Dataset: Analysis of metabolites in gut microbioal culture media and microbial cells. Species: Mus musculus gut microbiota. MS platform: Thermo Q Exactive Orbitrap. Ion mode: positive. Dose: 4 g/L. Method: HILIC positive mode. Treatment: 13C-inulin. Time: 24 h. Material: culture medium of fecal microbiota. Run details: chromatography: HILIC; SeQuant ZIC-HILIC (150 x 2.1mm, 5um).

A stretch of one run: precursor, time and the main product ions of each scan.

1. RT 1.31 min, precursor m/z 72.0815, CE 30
m/z = 55.055 56.050 57.058 70.066 72.081
intensity = 890 326 181 260 9999

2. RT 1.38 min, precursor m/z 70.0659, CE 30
m/z = 53.003 53.039 68.050 70.066
intensity = 116 81 529 9999

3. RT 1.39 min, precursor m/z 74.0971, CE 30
m/z = 72.081 74.097
intensity = 531 9999

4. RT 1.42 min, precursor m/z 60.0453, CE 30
m/z = 58.066 60.045
intensity = 949 9999

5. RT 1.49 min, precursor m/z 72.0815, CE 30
m/z = 55.055 56.050 56.058 57.058 70.066 72.081
intensity = 989 252 65 187 249 9999

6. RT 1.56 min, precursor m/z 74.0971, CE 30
m/z = 55.055 56.050 72.081 74.097
intensity = 82 54 904 9999

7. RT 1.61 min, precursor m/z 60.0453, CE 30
m/z = 58.066 60.045
intensity = 983 9999

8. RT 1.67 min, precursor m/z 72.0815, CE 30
m/z = 55.055 56.050 56.058 57.058 70.066 72.081
intensity = 1071 199 51 227 246 9999

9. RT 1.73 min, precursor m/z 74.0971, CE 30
m/z = 55.055 56.050 72.081 74.097
intensity = 122 77 1205 9999

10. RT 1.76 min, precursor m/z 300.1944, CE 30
m/z = 212.095 213.099
intensity = 9999 773

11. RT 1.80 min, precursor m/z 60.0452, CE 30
m/z = 58.066 60.045
intensity = 775 9999

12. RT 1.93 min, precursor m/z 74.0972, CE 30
m/z = 55.055 56.050 57.058 72.081 74.097
intensity = 247 96 53 613 9999

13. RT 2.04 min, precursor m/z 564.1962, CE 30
m/z = 57.071 60.045 60.081 61.084 71.086 75.100 81.070 83.086 87.091 91.058 95.086 100.103 102.109 109.101 167.055 282.279 546.577 547.581
intensity = 5537 6054 5620 6889 4299 4785 5917 4489 4597 9999 6982 4660 5810 5517 9281 4604 6567 5698

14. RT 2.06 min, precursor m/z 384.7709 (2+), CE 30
m/z = 70.066 81.070 86.097 97.065 102.092 109.101 116.071 119.049 123.117 128.107 140.071 202.107 215.139 234.177 267.134 334.727 384.771 585.374
intensity = 9999 790 1005 674 4665 785 757 734 1538 770 781 735 1297 806 976 1769 1833 1175

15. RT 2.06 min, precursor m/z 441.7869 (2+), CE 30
m/z = 70.066 81.070 86.097 89.060 95.086 102.092 109.101 123.117 133.086 149.096 165.091 189.127 202.107 216.123 230.113 299.061 334.727 418.994
intensity = 3703 2588 2834 5556 2907 6059 2359 5839 3083 9999 4201 3818 2245 6000 2203 2805 4428 4121

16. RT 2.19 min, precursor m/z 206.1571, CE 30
m/z = 72.072 73.057 75.063 86.097 87.091 87.100 100.094 132.102 133.105 143.135 145.150 160.152 160.169
intensity = 503 464 1570 9999 851 735 574 5659 823 453 448 914 425

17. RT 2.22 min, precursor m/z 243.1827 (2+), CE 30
m/z = 57.071 62.061 72.081 81.070 85.065 86.097 91.055 102.092 123.117 193.138 193.640 196.042 202.107 226.180 243.183 245.128 302.196 345.238
intensity = 1565 2510 1090 1384 1395 9965 1362 9999 4484 6708 1606 1196 1191 2815 5742 3188 5566 2175

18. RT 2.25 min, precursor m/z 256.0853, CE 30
m/z = 118.105 148.070 149.073 150.077 164.020 165.004
intensity = 628 2270 1618 9999 487 550

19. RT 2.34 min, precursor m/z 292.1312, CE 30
m/z = 86.097 100.103 104.062 114.119 116.098 132.011 132.129 133.015 159.140 160.124 160.143 161.147 166.086
intensity = 700 834 540 2978 1420 446 780 2270 3371 9101 1304 9999 1189

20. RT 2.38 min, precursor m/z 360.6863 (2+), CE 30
m/z = 70.066 72.081 84.081 86.097 110.072 116.071 117.074 120.081 129.102 146.027 213.123 217.133 218.137 235.144 245.128 263.139 289.158 577.308
intensity = 9999 638 849 2824 1943 8051 555 1133 1396 823 1918 8075 1239 718 2702 1017 609 522

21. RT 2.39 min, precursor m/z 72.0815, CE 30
m/z = 55.055 56.050 56.058 57.058 70.066 72.081
intensity = 1206 60 63 250 1064 9999

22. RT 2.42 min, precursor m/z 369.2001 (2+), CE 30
m/z = 70.066 72.081 84.045 84.081 86.097 89.108 101.060 105.070 110.071 116.071 122.071 129.102 156.077 197.092 223.155 224.159 251.150 252.154
intensity = 5468 2685 1440 1705 1990 1340 1368 2939 3891 9999 1055 1553 1537 1042 1560 1992 1752 2098

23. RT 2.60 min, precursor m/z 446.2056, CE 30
m/z = 129.102 164.083 165.091 205.122 212.095 213.098 235.119 428.364 429.369
intensity = 1047 819 3359 421 9999 896 724 3313 1095

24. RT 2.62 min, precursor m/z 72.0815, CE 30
m/z = 55.055 57.058 70.066 72.081
intensity = 688 151 635 9999

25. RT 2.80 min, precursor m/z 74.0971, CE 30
m/z = 55.055 72.081 74.097
intensity = 317 4560 9999

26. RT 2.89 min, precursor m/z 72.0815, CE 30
m/z = 55.055 56.050 57.058 70.066 72.081
intensity = 831 64 183 635 9999

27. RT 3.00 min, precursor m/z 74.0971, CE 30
m/z = 55.055 72.081 74.097
intensity = 161 2098 9999

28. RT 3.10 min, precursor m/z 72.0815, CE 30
m/z = 55.055 56.050 56.058 57.058 70.066 72.081
intensity = 1329 151 61 277 608 9999

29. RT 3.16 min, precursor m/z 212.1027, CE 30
m/z = 70.066 86.097 125.071 141.000 141.102 153.066 158.027 183.149 195.076 196.080
intensity = 1527 904 1269 1503 1067 1439 980 493 9999 1036

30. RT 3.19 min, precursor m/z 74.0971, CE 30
m/z = 55.055 56.050 72.082 74.097
intensity = 178 61 930 9999

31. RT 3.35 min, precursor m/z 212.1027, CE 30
m/z = 70.066 125.071 141.000 141.102 153.066 158.027 169.097 195.076 196.080
intensity = 981 1334 1544 1322 1174 1081 428 9999 1017

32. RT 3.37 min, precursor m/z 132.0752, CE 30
m/z = 86.097 87.100
intensity = 9999 625

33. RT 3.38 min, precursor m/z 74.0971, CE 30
m/z = 55.055 72.081 74.097
intensity = 78 230 9999

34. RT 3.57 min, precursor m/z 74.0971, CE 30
m/z = 55.055 56.050 72.055 72.081 74.097
intensity = 150 59 58 410 9999

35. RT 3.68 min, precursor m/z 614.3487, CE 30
m/z = 91.058 120.081 166.086 224.074 225.077
intensity = 527 865 738 9999 1136

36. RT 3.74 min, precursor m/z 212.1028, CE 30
m/z = 70.066 72.082 86.097 125.071 141.000 141.102 153.066 158.027 195.076 196.080
intensity = 958 401 493 1367 1665 828 1523 1078 9999 986

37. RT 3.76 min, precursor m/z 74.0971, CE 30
m/z = 55.055 56.050 72.081 74.097
intensity = 185 71 335 9999

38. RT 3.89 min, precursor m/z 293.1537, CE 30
m/z = 100.103 116.098 159.140 160.143 161.147 162.150 166.086 168.102
intensity = 699 1279 1313 1133 9999 550 600 521

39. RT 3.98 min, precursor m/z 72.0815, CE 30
m/z = 55.019 55.055 56.050 56.058 57.058 70.066 72.081
intensity = 263 1830 97 87 362 1431 9999

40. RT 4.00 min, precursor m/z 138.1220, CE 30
m/z = 77.071 90.110 91.114 95.081 120.084 121.087 138.122
intensity = 404 2015 9999 516 837 1467 412

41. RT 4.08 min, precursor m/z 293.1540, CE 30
m/z = 72.081 86.097 100.103 107.049 116.098 118.086 120.081 125.071 136.076 159.140 160.143 161.147 162.150 247.107 265.165
intensity = 445 447 676 727 1343 483 425 602 703 1180 1200 9999 466 580 499

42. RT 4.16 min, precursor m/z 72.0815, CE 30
m/z = 55.055 56.050 56.058 57.058 70.066 72.081
intensity = 1455 78 100 277 950 9999

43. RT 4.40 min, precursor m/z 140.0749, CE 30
m/z = 91.114 123.055 138.068 140.075
intensity = 727 2989 9646 9999

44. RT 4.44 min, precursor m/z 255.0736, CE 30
m/z = 132.048 133.051 134.054 135.058 136.070 137.073 192.042
intensity = 1010 656 9999 4729 1322 577 522

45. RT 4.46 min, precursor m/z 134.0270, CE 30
m/z = 86.097 87.100 88.022
intensity = 9999 1100 477

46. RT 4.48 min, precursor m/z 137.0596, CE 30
m/z = 90.110 91.114 119.035 120.039 121.042 135.081
intensity = 5290 9999 1130 1511 1392 1106

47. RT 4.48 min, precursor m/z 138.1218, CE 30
m/z = 90.110 91.114 136.062
intensity = 611 1747 9999

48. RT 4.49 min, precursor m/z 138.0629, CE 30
m/z = 91.114 136.062
intensity = 939 9999

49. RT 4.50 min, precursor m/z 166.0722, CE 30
m/z = 119.063 120.081 121.084 166.072
intensity = 511 9999 926 5937

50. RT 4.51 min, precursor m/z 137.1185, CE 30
m/z = 90.110 91.114 119.035
intensity = 4975 9999 1451

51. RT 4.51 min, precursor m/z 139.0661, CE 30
m/z = 91.114 137.065
intensity = 949 9999

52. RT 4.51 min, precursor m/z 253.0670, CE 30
m/z = 110.071 132.048 133.032 133.051 134.054 134.062 135.067 136.070 190.035 192.042 251.150
intensity = 496 9555 422 3327 9999 1306 461 1451 452 517 721

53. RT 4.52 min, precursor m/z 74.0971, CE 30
m/z = 55.055 56.050 72.081 74.097
intensity = 1114 356 7289 9999

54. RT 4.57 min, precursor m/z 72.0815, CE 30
m/z = 55.055 56.050 56.058 57.058 70.066 72.081
intensity = 1684 104 71 345 1119 9999

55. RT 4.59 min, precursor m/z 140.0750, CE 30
m/z = 81.045 91.114 123.055 138.068 140.075
intensity = 479 1501 5393 9953 9999

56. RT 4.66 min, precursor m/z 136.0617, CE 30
m/z = 87.100 88.022 88.104 89.025 89.107 90.018 90.110 91.114 105.001 134.027 136.062
intensity = 409 5864 1494 3982 1121 792 6337 3332 315 1671 9999

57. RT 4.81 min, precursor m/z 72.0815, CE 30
m/z = 55.055 56.058 57.058 70.066 72.081
intensity = 2303 134 427 3269 9999

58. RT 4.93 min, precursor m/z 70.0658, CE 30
m/z = 68.050 70.066
intensity = 156 9999

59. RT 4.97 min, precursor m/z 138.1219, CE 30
m/z = 90.110 91.114
intensity = 4165 9999

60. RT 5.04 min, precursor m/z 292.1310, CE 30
m/z = 86.097 104.062 114.119 132.129 133.015 160.124 161.127
intensity = 580 679 3410 845 2096 9999 981

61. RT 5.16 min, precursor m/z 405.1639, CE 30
m/z = 119.036 149.065 150.069 151.061 151.072 151.081 151.983 152.084 166.086 197.041 207.053 253.058 270.085 271.088 272.091 386.150 387.154 388.157
intensity = 669 9999 3264 476 1616 1770 1919 585 549 893 508 670 8012 3115 1302 908 2372 1402

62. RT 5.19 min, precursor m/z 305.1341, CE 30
m/z = 91.114 120.081 121.084 137.046 138.049 138.122 139.052 140.056 141.059 151.125 166.086 167.089 241.175 269.170 270.173 287.181 288.184
intensity = 553 8876 1025 774 4221 764 7704 9999 3010 463 6884 1628 1734 508 2118 507 2112

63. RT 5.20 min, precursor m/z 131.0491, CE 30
m/z = 86.097 103.055
intensity = 9999 419

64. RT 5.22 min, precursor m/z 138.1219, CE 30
m/z = 90.110 91.114 94.040 95.044 110.035 111.038 112.042 119.035 120.039 136.065
intensity = 3104 9999 881 799 2317 999 939 1345 1007 804

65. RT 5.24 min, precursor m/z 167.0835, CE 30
m/z = 120.081 121.084
intensity = 9999 1090

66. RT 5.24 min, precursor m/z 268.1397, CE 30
m/z = 86.097 110.072 132.102 136.062 137.046 138.049 139.052 149.065 151.125 195.076
intensity = 2524 572 3144 2510 9999 8305 3423 559 534 609

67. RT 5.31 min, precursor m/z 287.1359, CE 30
m/z = 91.114 118.086 138.122 150.077 151.081 152.084 223.165 240.172 241.175 270.173
intensity = 1012 696 746 9999 3715 1485 574 504 2270 2092

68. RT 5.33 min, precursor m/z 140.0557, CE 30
m/z = 81.045 91.114 123.055 138.049 140.056
intensity = 248 1765 1893 4575 9999

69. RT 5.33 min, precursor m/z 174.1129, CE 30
m/z = 86.097 127.104 128.108 132.102 174.113
intensity = 1352 1979 9999 539 420

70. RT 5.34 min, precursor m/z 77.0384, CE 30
m/z = 50.016 51.024 53.039 58.066 58.996 59.068 60.068 61.011 75.091 75.100 77.039
intensity = 1045 5577 2472 606 1321 9999 946 1177 1278 2373 3087

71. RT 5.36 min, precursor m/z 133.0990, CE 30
m/z = 86.097 87.100
intensity = 9999 755

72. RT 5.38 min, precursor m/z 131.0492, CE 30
m/z = 86.097
intensity = 9999

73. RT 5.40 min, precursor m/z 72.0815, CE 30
m/z = 55.055 56.058 57.058 70.066 72.081
intensity = 5424 311 1128 1859 9999

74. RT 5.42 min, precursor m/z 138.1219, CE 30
m/z = 90.110 91.114
intensity = 1731 9999
